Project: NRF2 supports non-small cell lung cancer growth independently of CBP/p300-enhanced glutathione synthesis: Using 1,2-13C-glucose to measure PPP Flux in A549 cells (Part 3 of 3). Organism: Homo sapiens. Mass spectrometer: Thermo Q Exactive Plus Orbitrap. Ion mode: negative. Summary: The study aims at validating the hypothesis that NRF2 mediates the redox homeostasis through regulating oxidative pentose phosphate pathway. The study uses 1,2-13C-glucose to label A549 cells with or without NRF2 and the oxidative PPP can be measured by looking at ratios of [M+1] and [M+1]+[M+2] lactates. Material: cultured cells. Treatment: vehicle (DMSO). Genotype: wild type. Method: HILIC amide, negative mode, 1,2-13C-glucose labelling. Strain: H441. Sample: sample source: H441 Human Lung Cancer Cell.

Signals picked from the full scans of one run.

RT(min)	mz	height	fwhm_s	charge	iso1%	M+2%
2.78	123.901	1.2e6	2	-	-	-
2.79	261.055	6.4e5	9	1	18	12
2.79	135.894	1.8e6	4	-	-	-
2.80	201.076	3.5e5	12	-	-	-
2.80	128.034	9.2e5	9	-	-	-
2.81	61.987	1.4e6	18	-	-	-
2.81	123.901	1.1e6	8	-	-	-
2.82	136.891	4.9e6	8	-	-	-
2.82	329.208	6.8e5	6	-	-	-
2.82	128.034	9.2e5	2	-	-	-
2.82	116.927	9.2e5	17	-	-	-
2.82	158.081	4.8e5	8	-	-	-
2.84	139.983	2.0e6	10	-	-	-
2.84	135.894	1.8e6	1	-	-	-
2.85	125.899	3.8e5	9	-	-	-
2.87	135.894	1.8e6	2	-	-	-
2.87	230.139	7.3e5	10	-	-	-
2.87	229.048	4.2e5	8	-	-	-
2.88	61.017	1.2e6	1	-	-	-
2.88	134.895	4.5e5	2	-	-	-
2.88	231.055	4.0e5	17	-	-	-
2.88	61.017	1.3e6	11	-	-	-
2.91	135.894	1.8e6	1	-	-	-
2.92	399.261	1.6e6	4	1	21	-
2.93	99.925	1.0e6	16	-	-	-
2.94	135.894	1.9e6	2	-	-	-
2.94	123.901	8.7e5	7	-	-	-
2.94	134.897	4.4e5	2	-	-	-
2.95	96.921	2.5e6	19	-	-	-
2.96	99.925	9.9e5	1	-	-	-
2.97	258.055	2.0e6	7	1	14	10
2.97	224.067	5.7e5	8	-	-	-
2.97	330.149	5.2e5	19	-	-	-
2.97	219.087	3.7e5	4	-	-	-
2.98	96.969	9.6e5	1	-	-	-
2.99	99.925	1.2e6	2	-	-	-
2.99	267.074	5.5e5	6	-	-	-
3.00	134.896	5.1e5	2	-	-	-
3.02	135.894	1.9e6	5	-	-	-
3.03	99.925	1.3e6	1	-	-	-
3.06	327.135	6.2e5	2	1	23	-
3.07	99.925	1.6e6	3	-	-	-
3.07	132.899	9.3e5	4	-	-	-
3.07	130.041	3.3e5	2	-	-	-
3.07	96.921	3.6e6	7	-	-	-
3.07	168.024	1.3e6	61	-	-	-
3.07	196.028	4.4e5	44	-	-	-
3.07	166.017	4.4e6	24	-	-	-
3.07	135.894	1.9e6	5	-	-	-
3.08	130.956	4.2e5	64	-	-	-
3.08	181.050	1.5e6	7	1	10	-
3.09	174.045	2.2e6	2	1	7	69
3.09	270.075	1.2e6	7	1	12	35
3.09	215.032	7.5e5	12	-	-	-
3.10	261.128	4.8e5	2	-	-	-
3.11	159.946	3.6e5	19	-	-	-
3.11	270.058	3.4e5	6	-	-	-
3.11	130.041	3.8e5	3	-	-	-
3.12	70.945	1.3e6	23	-	-	-
3.12	89.023	7.4e5	14	-	-	-
3.13	526.350	2.3e6	3	1	31	7
3.13	99.925	1.6e6	3	-	-	-
3.13	187.060	1.1e6	4	1	10	-
3.13	96.921	4.3e6	4	-	-	-
3.13	135.894	1.9e6	5	-	-	-
3.13	117.018	9.9e5	9	-	-	-
3.13	387.250	7.9e5	2	1	21	-
3.13	110.898	7.4e5	4	-	-	-
3.14	172.957	7.8e5	47	-	-	-
3.15	261.055	6.8e5	3	1	16	7
3.15	158.081	5.5e5	3	1	13	-
3.16	72.942	1.2e6	25	-	-	-
3.16	224.067	1.1e6	4	1	13	7
3.16	294.032	4.2e5	3	-	-	-
3.16	154.946	3.5e5	39	-	-	-
3.16	258.055	3.0e6	4	-	-	-
3.16	130.041	5.4e5	4	-	-	-
3.17	70.945	1.5e6	3	-	-	-
3.17	134.896	4.2e5	6	-	-	-
3.18	275.104	3.3e5	2	-	-	-
3.18	128.891	3.2e5	13	-	-	-
3.18	174.946	4.3e5	4	-	-	-
3.18	92.956	3.6e5	3	-	-	-
3.19	130.888	3.6e5	13	-	-	-
3.19	89.023	8.9e5	2	-	-	-
3.19	145.061	7.5e5	11	-	-	-
3.20	129.038	4.2e5	10	-	-	-
3.21	187.097	1.4e6	3	1	9	-
3.21	145.050	4.7e5	5	-	-	-
3.21	259.112	2.6e6	3	-	-	-
3.21	90.026	1.1e6	1	-	-	-
3.21	130.041	5.5e5	3	-	-	-
3.22	117.018	1.3e6	5	-	-	-
3.22	92.033	1.3e6	1	-	-	-
3.22	79.956	4.6e5	2	-	-	-
3.22	116.034	4.1e5	13	-	-	-
3.22	148.990	3.3e6	2	1	5	-
3.22	160.841	7.6e5	6	-	-	-
3.22	131.034	6.7e5	8	-	-	-
3.23	144.029	5.0e6	2	1	6	-
3.23	263.023	5.0e6	1	-	-	-
3.23	526.166	3.8e6	3	1	32	-
3.23	226.968	2.3e6	2	-	-	-
3.23	150.997	2.1e6	2	-	-	-
3.23	227.067	1.7e6	2	-	-	-
3.23	267.036	1.6e6	2	-	-	-
3.23	220.110	1.6e6	2	-	-	-
3.23	228.975	1.2e6	2	-	-	-
3.23	246.135	1.1e6	2	-	-	-
3.23	162.838	9.4e5	5	-	-	-
3.23	173.045	9.1e5	2	-	-	-
3.23	257.114	8.5e5	3	-	-	-
3.23	215.103	7.4e5	4	-	-	-
3.23	112.998	7.1e5	23	-	-	-
3.23	120.011	6.9e5	2	-	-	-
3.23	180.033	6.8e5	11	-	-	-
3.23	129.018	6.0e5	2	-	-	-
3.23	162.022	5.1e5	2	-	-	-
3.23	182.040	4.8e5	4	-	-	-
3.23	312.157	4.3e5	3	-	-	-
3.23	146.045	4.3e5	9	-	-	-
3.23	83.013	4.1e5	2	-	-	-
3.23	171.040	4.0e5	1	-	-	-
3.23	214.108	3.6e5	2	-	-	-
3.23	181.017	3.4e5	2	-	-	-
3.23	173.092	3.4e5	2	-	-	-
3.23	172.061	3.3e5	1	-	-	-
3.23	230.067	3.2e5	1	-	-	-
3.23	185.056	3.2e5	2	-	-	-
3.23	170.045	3.1e5	1	-	-	-
3.23	260.115	3.1e5	2	-	-	-
3.23	178.017	4.6e6	2	-	-	-
3.23	145.013	4.4e6	2	1	9	-
3.23	125.000	3.5e6	2	-	-	-
3.23	159.029	3.3e6	2	-	-	-
3.23	131.009	2.6e6	2	-	-	-
3.23	115.020	2.4e6	2	-	-	-
3.23	245.114	2.3e6	2	-	-	-
3.23	208.061	2.3e6	2	1	13	-
3.23	218.103	2.2e6	2	1	11	-
3.23	127.007	2.1e6	2	-	-	-
3.23	160.061	1.9e6	2	1	16	-
3.23	190.017	1.8e6	2	-	-	-
3.23	222.044	1.6e6	2	-	-	-
3.23	100.039	1.6e6	2	-	-	-
3.23	162.067	1.6e6	2	-	-	-
3.23	224.018	1.5e6	2	-	-	-
3.23	117.026	1.5e6	2	-	-	-
3.23	115.002	1.4e6	3	-	-	-
3.23	201.051	1.3e6	2	-	-	-
3.23	203.056	1.3e6	2	-	-	-
3.23	192.024	1.2e6	2	-	-	-
3.23	222.011	1.2e6	3	-	-	-
3.23	97.028	1.1e6	2	-	-	-
3.23	175.024	1.1e6	2	-	-	-
3.23	130.086	1.1e6	2	-	-	-
3.23	100.003	1.0e6	2	-	-	-
3.23	70.029	1.0e6	2	-	-	-
3.23	129.004	1.0e6	2	-	-	-
3.23	112.039	8.9e5	2	-	-	-
3.23	286.141	8.3e5	2	-	-	-
3.23	232.046	7.5e5	2	-	-	-
3.23	114.023	7.3e5	2	-	-	-
3.23	306.952	7.2e5	3	-	-	-
3.23	115.039	6.9e5	9	-	-	-
3.23	227.103	6.5e5	1	-	-	-
3.23	147.065	6.3e5	2	-	-	-
3.23	251.005	5.6e5	2	-	-	-
3.23	226.025	5.6e5	2	-	-	-
3.23	217.071	5.2e5	2	-	-	-
3.23	139.981	4.9e5	2	-	-	-
3.23	232.119	4.9e5	2	-	-	-
3.23	133.050	4.8e5	3	-	-	-
3.23	174.040	4.8e5	2	-	-	-
3.23	158.045	4.8e5	2	-	-	-
3.23	130.979	4.7e5	2	-	-	-
3.23	130.050	4.6e5	11	-	-	-
3.23	80.964	4.5e5	2	-	-	-
3.23	116.030	4.5e5	2	-	-	-
3.23	114.018	4.2e5	2	-	-	-
3.23	231.087	4.2e5	2	-	-	-
3.23	164.074	3.9e5	2	-	-	-
3.23	267.010	3.7e5	1	-	-	-
3.23	163.024	3.7e5	3	-	-	-
3.23	243.098	3.7e5	2	-	-	-
3.23	284.125	3.6e5	2	-	-	-
3.23	183.077	3.5e5	2	-	-	-
3.23	142.050	3.4e5	2	-	-	-
3.23	154.014	3.4e5	1	-	-	-
3.23	258.135	3.3e5	2	-	-	-
3.23	184.061	3.3e5	2	-	-	-
3.23	164.839	3.3e5	2	-	-	-
3.23	93.996	3.3e5	1	-	-	-
3.23	199.804	3.2e5	3	-	-	-
3.23	192.998	3.2e5	1	-	-	-
3.23	99.007	3.2e5	1	-	-	-
3.24	96.968	2.7e6	3	-	-	-
3.24	152.883	1.4e6	5	-	-	-
3.24	229.155	1.4e6	2	-	-	-
3.24	150.886	1.1e6	9	-	-	-
3.24	103.039	9.8e5	4	-	-	-
3.24	235.045	9.0e5	2	-	-	-
3.24	155.045	8.8e5	2	-	-	-
3.24	217.108	7.0e5	2	-	-	-
3.24	215.067	6.4e5	3	-	-	-
3.24	201.088	6.3e5	3	-	-	-
3.24	237.052	5.8e5	2	-	-	-
3.24	116.006	5.3e5	3	-	-	-
3.24	183.004	5.2e5	2	-	-	-
3.24	267.073	5.1e5	2	-	-	-
3.24	217.034	5.0e5	2	-	-	-
3.24	197.807	4.4e5	4	-	-	-
3.24	249.098	4.1e5	3	-	-	-
3.24	253.011	3.6e5	2	-	-	-
3.24	244.119	3.5e5	2	-	-	-
3.24	132.953	3.3e5	4	-	-	-
3.24	191.037	3.2e5	1	-	-	-
3.24	303.003	4.9e6	2	1	7	11
3.24	299.053	3.4e6	1	-	-	-
3.24	87.008	1.4e6	22	-	-	-
3.24	304.946	1.1e6	2	-	-	-
3.24	185.045	7.4e5	2	-	-	-
3.24	98.023	6.7e5	7	-	-	-
3.24	272.982	5.3e5	2	-	-	-
3.24	321.023	4.1e5	2	-	-	-
3.24	114.934	3.7e5	2	-	-	-
3.24	200.056	3.2e5	3	-	-	-
3.25	116.971	1.9e6	2	-	-	-
3.25	210.931	1.9e6	1	-	-	-
3.25	268.801	1.8e6	2	-	-	-
3.25	270.798	1.1e6	3	-	-	-
3.25	266.804	1.1e6	2	-	-	-
3.25	78.958	7.4e5	9	-	-	-
3.25	136.060	7.0e5	3	-	-	-
3.25	210.842	6.7e5	2	-	-	-
3.25	257.151	6.2e5	2	-	-	-
3.25	132.945	5.9e5	1	-	-	-
3.25	88.003	5.1e5	6	-	-	-
3.25	286.912	4.7e5	3	-	-	-
3.25	442.677	4.5e5	2	-	-	-
3.25	247.981	4.5e5	3	-	-	-
3.25	250.981	4.3e5	3	-	-	-
3.25	286.050	4.2e5	2	-	-	-
3.25	213.051	3.8e5	2	-	-	-
3.25	95.980	3.3e5	3	-	-	-
3.25	128.009	3.1e5	20	-	-	-
3.25	272.065	4.5e6	2	-	-	-
3.25	273.068	3.8e6	2	1	7	29
3.25	272.055	3.6e6	2	-	-	-
3.25	146.982	3.2e6	3	1	8	-
3.25	269.055	3.0e6	2	-	-	-
3.25	202.108	3.0e6	2	-	-	-
3.25	135.894	3.0e6	3	1	7	33
3.25	61.017	2.8e6	5	-	-	-
3.25	273.058	2.4e6	1	-	-	-
3.25	274.062	1.6e6	2	-	-	-
3.25	169.833	1.5e6	2	-	-	-
3.25	167.836	1.4e6	2	-	-	-
3.25	346.872	1.4e6	2	-	-	-
3.25	245.975	1.4e6	3	-	-	-
3.25	371.105	1.3e6	2	-	-	-
3.25	303.013	1.2e6	2	-	-	-
3.25	243.968	1.1e6	9	-	-	-
3.25	275.036	9.8e5	2	-	-	-
3.25	348.869	8.1e5	3	-	-	-
3.25	171.831	7.7e5	2	-	-	-
3.25	82.953	7.6e5	2	-	-	-
3.25	153.868	7.0e5	1	-	-	-
3.25	229.048	6.6e5	2	-	-	-
3.25	119.946	6.4e5	1	-	-	-
3.25	135.970	6.3e5	10	-	-	-
3.25	118.968	6.1e5	3	-	-	-
3.25	256.059	5.9e5	3	-	-	-
3.25	195.810	5.7e5	3	-	-	-
3.25	272.795	5.2e5	3	-	-	-
3.25	95.951	5.2e5	3	-	-	-
3.25	398.105	4.7e5	1	-	-	-
3.25	219.032	4.1e5	1	-	-	-
3.25	73.028	4.0e5	6	-	-	-
3.25	243.135	4.0e5	1	-	-	-
3.25	276.978	3.9e5	2	-	-	-
3.25	213.186	3.8e5	2	-	-	-
3.25	227.201	3.6e5	4	-	-	-
3.25	326.760	3.6e5	3	-	-	-
3.25	260.062	3.5e5	2	-	-	-
3.25	84.950	3.4e5	4	-	-	-
3.25	157.122	3.3e5	4	-	-	-
3.26	171.027	1.9e6	6	-	-	-
3.26	173.033	1.4e6	4	-	-	-
3.26	132.899	1.2e6	11	-	-	-
3.26	155.001	9.6e5	5	-	-	-
3.26	150.986	8.4e5	9	-	-	-
3.26	170.023	6.2e5	2	-	-	-
3.26	190.037	5.1e5	2	-	-	-
3.26	173.003	5.0e5	3	-	-	-
3.26	260.150	4.9e5	2	-	-	-
3.26	138.889	3.5e5	2	-	-	-
3.26	144.066	3.2e5	5	-	-	-
3.26	256.236	3.2e5	6	-	-	-
3.26	325.311	3.1e5	2	-	-	-
3.26	199.133	3.0e5	2	-	-	-
3.26	194.905	2.0e6	2	-	-	-
3.26	102.956	1.2e6	7	-	-	-
3.26	213.149	4.1e5	6	-	-	-
3.26	401.078	4.0e5	2	-	-	-
3.26	80.974	3.5e5	7	-	-	-
3.26	157.086	3.5e5	4	-	-	-
3.27	116.927	3.8e6	2	-	-	-
3.27	283.264	9.9e5	7	-	-	-
3.27	100.932	8.7e5	2	-	-	-
3.27	103.002	7.4e5	3	-	-	-
3.27	119.016	3.9e5	9	-	-	-
3.27	297.280	3.8e5	3	-	-	-
3.27	117.928	3.6e5	2	-	-	-
3.27	134.894	4.2e6	2	-	-	-
3.27	212.979	2.1e6	22	1	8	-
3.27	61.987	2.1e6	4	-	-	-
3.27	65.013	1.6e6	12	-	-	-
3.27	255.233	1.4e6	7	-	-	-
3.27	148.979	9.9e5	12	-	-	-
3.27	142.019	4.5e5	2	-	-	-
3.27	298.080	3.3e5	4	-	-	-
3.27	123.901	3.2e6	20	-	-	-
3.27	116.933	1.4e6	5	-	-	-
3.27	297.077	4.9e5	4	-	-	-
3.27	146.965	4.8e5	1	-	-	-
3.27	104.953	4.2e5	3	-	-	-
3.27	269.249	4.1e5	5	-	-	-
3.28	114.935	3.1e6	7	-	-	-
3.28	112.984	4.3e6	1	-	-	-
3.28	127.896	5.5e5	11	-	-	-
3.28	129.055	4.7e5	7	-	-	-
3.29	60.016	5.0e6	1	-	-	-
3.29	125.899	1.2e6	3	-	-	-
3.30	171.102	3.0e5	13	-	-	-
3.31	145.052	2.4e6	2	-	-	-
3.31	234.081	4.4e6	3	-	-	-
3.31	144.048	4.0e6	3	-	-	-
3.31	324.113	3.9e6	3	-	-	-
3.31	326.120	3.7e6	3	-	-	-
3.31	325.116	2.7e6	2	-	-	-
3.31	327.123	2.7e6	3	-	-	-
3.31	235.084	2.6e6	3	-	-	-
3.31	237.091	1.5e6	3	-	-	-
3.31	323.110	1.0e6	2	-	-	-
3.31	143.045	9.7e5	3	-	-	-
3.31	329.130	8.3e5	2	-	-	-
3.31	116.053	4.5e5	3	-	-	-
3.31	126.038	4.1e5	3	-	-	-
3.31	143.070	3.8e5	11	-	-	-
3.32	236.088	2.0e6	3	-	-	-
3.32	233.078	1.2e6	3	-	-	-
3.32	328.126	1.1e6	3	-	-	-
3.32	125.899	1.0e6	3	-	-	-
3.32	200.092	5.0e5	2	-	-	-
3.33	134.046	4.2e6	6	-	-	-
3.33	242.096	1.8e6	3	-	-	-
3.33	244.103	1.3e6	3	-	-	-
3.33	187.048	3.2e5	6	-	-	-
3.34	152.064	2.2e6	3	1	15	13
3.34	174.001	2.0e6	9	-	-	-
3.34	243.099	7.7e5	6	-	-	-
3.34	198.069	5.6e5	3	-	-	-
3.35	176.008	1.7e6	7	-	-	-
3.35	512.334	3.2e5	2	-	-	-
3.35	61.017	9.1e5	3	-	-	-
3.35	245.106	3.6e5	3	-	-	-
3.36	140.985	7.3e5	11	-	-	-
3.36	286.091	5.4e5	2	-	-	-
3.36	254.080	8.7e5	3	-	-	-
3.36	88.039	8.2e5	3	-	-	-
3.36	256.077	4.6e5	3	-	-	-
3.37	330.117	3.4e6	2	1	18	-
3.37	332.124	2.2e6	2	1	11	-
3.37	125.899	1.1e6	4	-	-	-
3.37	337.906	6.4e5	12	-	-	-
3.37	146.081	4.0e5	2	-	-	-
3.37	276.062	3.3e5	3	-	-	-
3.38	89.050	2.6e6	4	1	7	5
3.39	227.103	9.1e5	8	-	-	-
3.39	187.038	5.0e5	8	-	-	-
3.39	197.066	3.5e5	3	-	-	-
3.39	399.250	3.5e5	1	-	-	-
3.39	95.980	3.3e5	9	-	-	-
3.39	278.092	1.3e6	3	1	15	-
3.39	151.060	1.3e6	4	-	-	-
3.39	147.044	9.2e5	2	-	-	-
3.39	89.049	8.9e5	2	-	-	-
3.40	276.085	2.5e6	3	1	12	-
3.40	232.059	1.5e6	3	-	-	-
3.40	125.899	1.3e6	3	-	-	-
3.40	241.093	9.1e5	3	-	-	-
3.40	89.015	7.6e5	4	-	-	-
3.40	243.062	6.2e5	3	-	-	-
3.40	147.044	7.3e5	3	-	-	-
3.40	357.068	3.6e5	11	-	-	-
3.41	203.082	5.0e6	3	1	11	-
3.41	206.054	7.5e5	11	-	-	-
3.41	427.072	4.2e5	7	-	-	-
3.41	271.070	4.4e5	3	-	-	-
